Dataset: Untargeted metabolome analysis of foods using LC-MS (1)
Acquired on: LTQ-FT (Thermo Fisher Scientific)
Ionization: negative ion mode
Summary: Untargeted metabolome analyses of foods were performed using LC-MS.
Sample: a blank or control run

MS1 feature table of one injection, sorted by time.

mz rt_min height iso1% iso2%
613.836 32.52 1.4e3 - -
789.207 32.52 1.1e3 - -
552.452 32.56 1.0e3 - -
690.572 32.61 1.5e3 - -
552.461 32.61 9.3e2 - -
613.790 32.69 1.2e3 - -
690.529 32.73 1.5e3 - -
552.427 32.73 1.0e3 - -
613.806 32.77 1.5e3 - -
424.946 32.77 7.8e2 - -
394.592 32.77 7.5e2 - -
552.421 32.77 7.5e2 - -
789.172 32.81 1.1e3 - -
1381.022 32.81 8.0e2 - -
394.598 32.84 8.6e2 - -
424.952 32.84 7.5e2 - -
552.445 32.98 9.8e2 - -
613.842 33.02 1.1e3 - -
690.573 33.02 9.3e2 - -
424.967 33.02 7.4e2 - -
789.186 33.10 1.1e3 - -
394.613 33.23 7.2e2 - -
336.859 33.28 1.6e3 - -
190.928 33.28 9.3e2 - -
552.435 33.34 1.1e3 - -
424.949 33.34 1.0e3 - -
613.815 33.37 1.5e3 - -
613.828 33.42 1.6e3 - -
690.557 33.42 1.5e3 - -
424.960 33.42 8.7e2 - -
394.607 33.42 8.0e2 - -
789.190 33.46 1.1e3 - -
424.954 33.46 7.4e2 - -
1381.051 33.55 8.4e2 - -
613.780 33.74 9.1e2 - -
690.499 33.74 8.7e2 - -
552.426 33.78 1.0e3 - -
613.805 33.87 1.5e3 - -
690.529 33.87 1.5e3 - -
690.517 33.96 1.5e3 - -
552.411 33.96 1.1e3 - -
424.935 33.96 8.3e2 - -
394.582 33.96 7.7e2 - -
613.788 34.00 1.6e3 - -
613.797 34.05 1.5e3 - -
789.163 34.05 1.1e3 - -
424.941 34.05 8.2e2 - -
552.438 34.17 9.9e2 - -
424.963 34.26 8.5e2 - -
613.830 34.29 1.6e3 - -
552.449 34.29 1.0e3 - -
394.609 34.29 9.2e2 - -
613.816 34.38 1.5e3 - -
789.188 34.38 1.2e3 - -
424.949 34.38 9.8e2 - -
690.535 34.46 1.5e3 - -
690.558 34.51 1.4e3 - -
613.807 34.59 1.4e3 - -
552.429 34.63 9.0e2 - -
613.819 34.67 1.3e3 - -
613.844 34.80 1.3e3 - -
789.206 34.84 1.1e3 - -
394.611 34.84 8.0e2 - -
690.542 35.00 9.2e2 - -
1381.038 35.00 7.2e2 - -
613.835 35.04 1.5e3 - -
552.456 35.04 8.4e2 - -
424.964 35.04 8.1e2 - -
789.178 35.11 1.2e3 - -
552.430 35.11 1.1e3 - -
613.829 35.19 1.5e3 - -
613.843 35.28 1.6e3 - -
613.818 35.36 1.4e3 - -
613.798 35.40 1.2e3 - -
613.827 35.52 1.2e3 - -
789.198 35.52 1.0e3 - -
613.855 35.61 8.6e2 - -
690.564 35.66 1.6e3 - -
789.212 35.77 1.1e3 - -
394.610 35.77 7.5e2 - -
690.570 35.91 1.6e3 - -
552.458 35.91 1.0e3 - -
789.220 35.94 1.2e3 - -
424.969 35.94 9.1e2 - -
613.829 36.12 1.5e3 - -
552.441 36.16 8.2e2 - -
552.461 36.41 1.0e3 - -
424.970 36.41 9.1e2 - -
613.820 36.49 1.6e3 - -
789.198 36.49 1.1e3 - -
552.438 36.49 9.6e2 - -
394.602 36.49 9.1e2 - -
690.581 36.58 1.4e3 - -
613.848 36.62 1.3e3 - -
552.469 36.62 9.1e2 - -
690.558 36.70 1.6e3 - -
394.607 36.78 7.2e2 - -
552.475 36.90 8.5e2 - -
613.836 36.99 1.6e3 - -
424.966 36.99 8.4e2 - -
